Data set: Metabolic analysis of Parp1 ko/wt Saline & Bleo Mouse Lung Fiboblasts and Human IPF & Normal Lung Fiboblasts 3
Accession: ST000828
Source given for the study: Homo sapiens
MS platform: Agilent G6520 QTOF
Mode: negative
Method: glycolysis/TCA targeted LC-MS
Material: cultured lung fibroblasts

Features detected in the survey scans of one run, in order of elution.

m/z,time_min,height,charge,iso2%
503.274,21.45,6.1e2,-,-
230.914,21.48,4.8e2,-,-
174.986,21.50,7.8e2,-,-
1063.021,21.50,7.1e2,-,-
284.263,21.50,6.0e2,-,-
208.070,21.52,7.7e2,-,-
259.919,21.53,9.5e2,-,-
115.077,21.53,5.3e2,-,-
982.706,21.53,4.8e2,-,-
635.354,21.53,4.4e2,-,-
196.900,21.55,6.5e2,-,-
372.969,21.57,6.4e2,-,-
171.103,21.57,5.3e2,-,-
287.910,21.58,9.5e2,-,-
193.051,21.58,7.6e2,-,-
325.014,21.58,6.0e2,-,-
115.073,21.58,5.7e2,-,-
116.965,21.60,7.3e2,-,-
982.402,21.60,4.4e2,-,-
305.020,21.62,7.2e2,-,-
299.004,21.62,7.0e2,-,-
176.983,21.62,5.8e2,-,-
470.253,21.63,5.4e2,-,-
253.213,21.63,4.3e2,-,-
248.046,21.68,5.3e2,-,-
173.077,21.68,4.6e2,-,-
281.247,21.70,7.3e2,-,-
116.071,21.70,5.5e2,-,-
214.915,21.70,5.3e2,-,-
209.066,21.70,4.6e2,-,-
709.943,21.70,4.5e2,-,-
310.901,21.72,8.6e2,-,-
259.018,21.72,4.5e2,-,-
156.943,21.73,7.6e2,-,-
285.101,21.75,9.9e2,-,-
119.135,21.75,9.8e2,-,-
193.054,21.75,9.0e2,-,-
143.109,21.75,8.9e2,-,-
260.917,21.75,8.4e2,-,-
241.218,21.75,8.2e2,-,-
311.908,21.77,9.6e2,-,-
958.243,21.77,4.9e2,-,-
299.001,21.78,5.0e2,-,-
276.935,21.80,7.9e2,-,-
329.921,21.82,7.5e2,-,-
241.214,21.82,7.2e2,-,-
882.022,21.82,6.0e2,-,-
143.105,21.82,5.9e2,-,-
186.974,21.82,5.9e2,-,-
121.028,21.82,5.3e2,-,-
287.909,21.83,8.1e2,-,-
214.912,21.83,6.6e2,-,-
474.838,21.85,6.1e2,-,-
230.915,21.85,4.6e2,-,-
211.931,21.87,6.9e2,-,-
198.956,21.87,4.7e2,-,-
235.178,21.88,6.1e2,-,-
728.992,21.88,4.8e2,-,-
197.805,21.88,4.5e2,-,-
755.983,21.90,8.3e2,-,-
186.970,21.90,5.2e2,-,-
693.968,21.90,5.0e2,-,-
292.893,21.92,9.3e2,-,-
121.033,21.92,6.2e2,-,-
882.031,21.92,5.9e2,-,-
255.821,21.92,5.5e2,-,-
503.274,21.92,5.2e2,-,-
272.879,21.95,8.5e2,-,-
171.101,21.95,8.0e2,-,-
313.908,21.97,8.8e2,-,-
176.983,21.97,5.6e2,-,-
209.065,21.97,5.1e2,-,-
276.929,21.98,8.5e2,-,-
115.075,22.00,5.2e2,-,-
294.991,22.00,5.0e2,-,-
581.959,22.02,5.8e2,-,-
1010.022,22.05,5.3e2,-,-
257.819,22.05,5.1e2,-,-
709.941,22.05,4.9e2,-,-
260.916,22.07,7.9e2,-,-
1007.994,22.07,6.6e2,-,-
192.959,22.07,4.7e2,-,-
372.969,22.08,6.4e2,-,-
143.106,22.08,5.8e2,-,-
196.901,22.08,4.4e2,-,-
276.933,22.10,7.9e2,-,-
219.842,22.10,4.6e2,-,-
364.887,22.12,7.6e2,-,-
978.975,22.12,7.3e2,-,-
989.010,22.12,5.2e2,-,-
338.901,22.13,5.5e2,-,-
156.946,22.15,8.4e2,-,-
338.893,22.15,6.3e2,-,-
259.017,22.15,4.4e2,-,-
134.893,22.17,9.8e2,-,-
1005.971,22.17,7.5e2,-,-
882.021,22.18,6.0e2,-,-
505.991,22.18,5.3e2,-,-
208.070,22.20,7.1e2,-,-
176.044,22.22,8.8e2,-,-
